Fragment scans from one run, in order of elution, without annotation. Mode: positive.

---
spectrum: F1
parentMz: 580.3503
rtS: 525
peaks:
  200.9561: 1
  309.2824: 5
  578.6619: 1
  580.3511: 100

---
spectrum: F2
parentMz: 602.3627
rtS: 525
peaks:
  140.0675: 6
  200.9567: 7
  309.2771: 5
  602.3655: 100

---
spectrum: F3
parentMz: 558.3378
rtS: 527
peaks:
  128.9500: 2
  309.2788: 5
  558.3356: 100

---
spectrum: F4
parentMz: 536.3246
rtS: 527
peaks:
  194.9329: 1
  262.9274: 1
  309.2760: 3
  310.2857: 3
  536.3239: 100

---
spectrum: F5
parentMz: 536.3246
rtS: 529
peaks:
  194.9388: 4
  200.9460: 4
  309.2795: 16
  536.3238: 100

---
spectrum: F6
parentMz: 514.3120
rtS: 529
peaks:
  197.0787: 3
  514.3107: 100

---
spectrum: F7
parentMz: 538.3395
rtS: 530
peaks:
  93.0711: 2
  194.0891: 2
  200.9531: 3
  309.2780: 6
  310.2827: 4
  535.2868: 2
  536.3247: 4
  538.3394: 100

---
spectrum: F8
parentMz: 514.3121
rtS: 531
peaks:
  123.0428: 23
  309.2797: 100
  514.3054: 52

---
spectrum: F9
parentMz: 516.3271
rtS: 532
peaks:
  128.9548: 3
  184.0727: 2
  309.2786: 7
  459.2489: 2
  514.3062: 4
  516.3247: 100

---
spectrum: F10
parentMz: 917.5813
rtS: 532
peaks:
  917.5808: 100

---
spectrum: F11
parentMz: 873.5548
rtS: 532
peaks:
  123.0433: 1
  184.0731: 3
  200.9519: 1
  226.9517: 2
  808.5817: 2
  809.5753: 1
  873.5544: 100

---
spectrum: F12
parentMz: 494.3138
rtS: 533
peaks:
  90.9754: 6
  184.0754: 11
  309.2792: 6
  494.3140: 100

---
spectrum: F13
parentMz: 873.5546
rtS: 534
peaks:
  146.9835: 9
  729.0638: 4
  808.5878: 8
  873.5547: 100

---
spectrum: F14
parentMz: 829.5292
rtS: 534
peaks:
  352.9114: 2
  829.5278: 100

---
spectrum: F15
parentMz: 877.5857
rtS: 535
peaks:
  146.9807: 1
  184.0712: 1
  200.9541: 1
  604.5538: 1
  749.5021: 2
  808.5859: 4
  809.5813: 2
  874.5602: 2
  875.5895: 1
  877.5851: 100

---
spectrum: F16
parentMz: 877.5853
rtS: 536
peaks:
  286.9932: 3
  309.2817: 1
  310.2799: 1
  603.5472: 1
  625.5187: 1
  749.5007: 1
  808.5851: 2
  809.5936: 1
  873.5645: 2
  874.5641: 3
  875.5543: 1
  877.5867: 100

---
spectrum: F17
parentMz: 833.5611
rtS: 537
peaks:
  146.9812: 1
  184.0757: 1
  232.9103: 1
  575.5090: 4
  576.5132: 2
  577.5160: 2
  652.5429: 1
  833.5602: 100

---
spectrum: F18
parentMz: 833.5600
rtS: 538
peaks:
  239.2403: 1
  575.5080: 4
  577.5234: 2
  830.5205: 3
  831.5341: 1
  833.5600: 100

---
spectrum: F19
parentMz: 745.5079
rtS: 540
peaks:
  123.0415: 1
  184.0734: 3
  195.0020: 5
  306.2827: 3
  308.2928: 2
  575.4898: 1
  603.5338: 2
  743.4355: 3
  743.4936: 1
  745.5085: 100

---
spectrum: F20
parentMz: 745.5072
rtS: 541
peaks:
  95.0846: 3
  128.9561: 3
  184.0731: 5
  195.0006: 3
  200.9518: 4
  306.2802: 3
  308.3024: 3
  338.2714: 3
  575.5068: 7
  577.5092: 4
  603.5363: 7
  605.5555: 3
  647.4685: 4
  743.4746: 3
  745.5071: 100

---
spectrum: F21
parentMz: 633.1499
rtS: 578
peaks:
  90.9804: 1
  223.0631: 4
  224.0623: 2
  225.0558: 3
  283.0438: 2
  285.0075: 2
  287.0115: 2
  299.0596: 2
  300.0676: 2
  355.0727: 3
  356.0692: 4
  357.0666: 6
  359.0739: 1
  360.0605: 2
  361.0285: 2
  373.1023: 2
  630.4858: 1
  633.1510: 100

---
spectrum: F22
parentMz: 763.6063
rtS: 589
peaks:
  184.0731: 45
  185.0749: 4
  393.2982: 100
  394.3018: 23
  395.3062: 4
  760.5798: 4

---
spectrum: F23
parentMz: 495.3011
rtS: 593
peaks:
  163.0720: 4
  184.0739: 7
  184.8901: 4
  267.0848: 4
  270.3176: 5
  493.2253: 6
  493.3070: 5
  495.2993: 100

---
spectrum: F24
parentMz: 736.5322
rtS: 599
peaks:
  184.0730: 28
  184.8903: 3
  237.1086: 4
  306.2806: 5
  433.2352: 6
  554.5215: 4
  555.5198: 3
  575.5112: 3
  599.5048: 3
  733.4852: 3
  733.5430: 3
  734.4937: 4
  734.5634: 5
  736.5338: 100

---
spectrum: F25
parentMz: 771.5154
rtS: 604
peaks:
  95.0862: 6
  137.0577: 10
  184.0746: 46
  195.0025: 100
  203.0531: 5
  239.2391: 5
  284.8077: 8
  306.2789: 5
  323.1460: 5
  433.2311: 5
  577.5120: 10
  578.5261: 7
  769.5053: 12
  771.5170: 32

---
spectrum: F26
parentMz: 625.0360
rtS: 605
peaks:
  477.9904: 4
  540.0063: 11
  558.0167: 4
  622.0289: 100
  623.0315: 17

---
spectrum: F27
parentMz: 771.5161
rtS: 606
peaks:
  81.0707: 5
  83.0873: 5
  176.9950: 5
  184.0725: 34
  195.0033: 100
  415.2244: 5
  433.2215: 4
  577.5197: 15
  599.5050: 5
  601.5095: 6
  769.4897: 9
  769.6121: 5
  771.5176: 19

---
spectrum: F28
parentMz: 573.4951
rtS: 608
peaks:
  123.0419: 5
  184.8900: 5
  255.1227: 6
  571.4293: 6
  571.4733: 12
  573.4954: 100

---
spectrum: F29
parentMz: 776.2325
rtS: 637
peaks:
  149.0467: 8
  167.0544: 8
  184.0740: 4
  195.0051: 8
  207.0314: 4
  223.0642: 26
  224.0644: 7
  225.0449: 9
  267.0000: 8
  281.0508: 22
  282.0493: 8
  283.0474: 4
  285.0104: 10
  286.0121: 7
  287.0112: 6
  297.0783: 8
  299.0624: 35
  300.0605: 7
  301.0576: 6
  341.0203: 21
  342.0195: 10
  355.0694: 100
  356.0725: 28
  357.0673: 15
  359.0281: 33
  360.0221: 6
  361.0326: 8
  371.1022: 33
  372.1003: 10
  373.1045: 7
  415.0377: 8
  429.0926: 23
  430.0868: 6
  445.1203: 5
  447.1105: 6
  773.5132: 4

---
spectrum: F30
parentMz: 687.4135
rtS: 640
peaks:
  137.0560: 5
  153.0492: 4
  279.1582: 5
  307.1562: 5
  311.1467: 4
  629.5646: 4
  685.4361: 44
  685.5305: 7
  687.4155: 100

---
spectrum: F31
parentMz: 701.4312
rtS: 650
peaks:
  95.0859: 7
  137.0554: 5
  207.0987: 5
  209.0765: 8
  237.1122: 5
  329.1541: 6
  351.1778: 4
  355.0694: 8
  356.0818: 5
  359.0298: 5
  600.5099: 5
  601.5115: 12
  603.5347: 8
  698.5823: 5
  698.9850: 7
  701.4250: 100

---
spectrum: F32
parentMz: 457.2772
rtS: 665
peaks:
  123.0412: 7
  137.0612: 4
  138.0672: 3
  184.1302: 4
  191.0641: 3
  197.0789: 6
  207.1039: 3
  209.0747: 4
  211.0898: 4
  223.0972: 3
  251.0909: 4
  251.1318: 3
  252.1276: 4
  270.3140: 3
  455.1823: 3
  455.2277: 7
  455.3391: 5
  457.2781: 100

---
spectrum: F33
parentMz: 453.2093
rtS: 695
peaks:
  121.0646: 41
  123.0403: 82
  132.9893: 33
  137.0584: 54
  181.0889: 54
  209.0752: 71
  221.1187: 37
  223.0933: 47
  235.1311: 46
  236.1338: 36
  251.1285: 34
  270.3247: 51
  279.1629: 65
  325.1628: 38
  333.2090: 37
  392.2072: 38
  450.2042: 54
  451.1884: 33
  451.2460: 100
  453.2037: 55

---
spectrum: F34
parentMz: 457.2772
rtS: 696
peaks:
  123.0422: 7
  181.0850: 4
  193.0850: 2
  197.0773: 3
  209.0803: 3
  237.1094: 3
  267.1209: 5
  269.1360: 2
  313.1584: 2
  399.2079: 2
  455.1778: 2
  455.2214: 4
  455.3414: 3
  457.2752: 100

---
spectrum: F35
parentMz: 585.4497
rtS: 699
peaks:
  123.0408: 4
  169.0472: 3
  179.1064: 3
  181.0847: 5
  191.1028: 3
  195.1017: 3
  197.0794: 4
  223.0912: 3
  237.1080: 3
  251.0883: 3
  253.1000: 4
  255.1234: 3
  265.1041: 3
  281.1389: 3
  293.1696: 3
  311.1450: 3
  329.1601: 5
  337.1638: 3
  371.2006: 3
  529.3833: 5
  530.3522: 3
  530.3948: 3
  558.0248: 5
  582.3777: 6
  582.9097: 3
  583.2975: 4
  583.4235: 3
  585.4484: 100

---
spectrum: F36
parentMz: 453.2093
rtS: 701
peaks:
  123.0413: 63
  132.9892: 31
  137.0544: 45
  162.9953: 36
  163.0753: 43
  179.0685: 44
  181.0818: 45
  193.0850: 65
  195.0982: 40
  209.0789: 73
  211.0937: 35
  236.1365: 41
  237.1083: 30
  251.0910: 31
  251.1303: 38
  267.1177: 61
  270.3189: 35
  281.1369: 35
  307.1144: 36
  393.1898: 31
  393.2231: 43
  451.1948: 47
  451.2264: 100
  451.2755: 40

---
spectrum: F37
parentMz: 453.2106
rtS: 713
peaks:
  107.9671: 31
  121.0628: 35
  123.0403: 50
  137.0591: 31
  179.0690: 28
  181.0819: 42
  183.0691: 26
  193.0392: 25
  193.0840: 53
  195.1015: 63
  205.0871: 30
  209.0756: 40
  223.0941: 29
  235.1313: 32
  237.1092: 40
  249.1062: 37
  255.1231: 25
  265.1038: 36
  267.1172: 44
  307.1518: 26
  450.2868: 26
  451.1894: 52
  451.2305: 100

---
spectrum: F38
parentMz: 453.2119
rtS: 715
peaks:
  123.0447: 67
  124.0472: 30
  177.0877: 31
  209.0771: 74
  221.1103: 39
  237.1100: 74
  239.0886: 38
  265.1066: 45
  265.1385: 36
  267.1185: 45
  279.1520: 39
  293.1739: 35
  335.1892: 32
  393.2253: 31
  450.1979: 33
  451.1905: 59
  451.2293: 100
  453.2124: 65

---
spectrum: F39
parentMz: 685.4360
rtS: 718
peaks:
  685.4355: 100

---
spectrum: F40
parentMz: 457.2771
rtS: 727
peaks:
  123.0417: 4
  181.0832: 2
  193.0853: 3
  195.0984: 2
  197.0782: 4
  209.0791: 5
  221.1144: 3
  223.0950: 3
  237.1085: 3
  267.1182: 3
  271.1150: 3
  373.2275: 2
  455.3353: 5
  457.2771: 100

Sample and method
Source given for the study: food metagenome
Instrument: maXis
Study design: A reference collection of about 3500 food and beverage samples from the Global FoodOmics Project, analysed by untargeted LC-MS/MS to support a food-specific spectral search tool. The runs are not arranged as a controlled experiment with comparison groups.
This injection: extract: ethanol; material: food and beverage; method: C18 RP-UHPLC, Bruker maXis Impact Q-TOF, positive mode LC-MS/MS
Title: Global Foodomics dataset 3500
Accession: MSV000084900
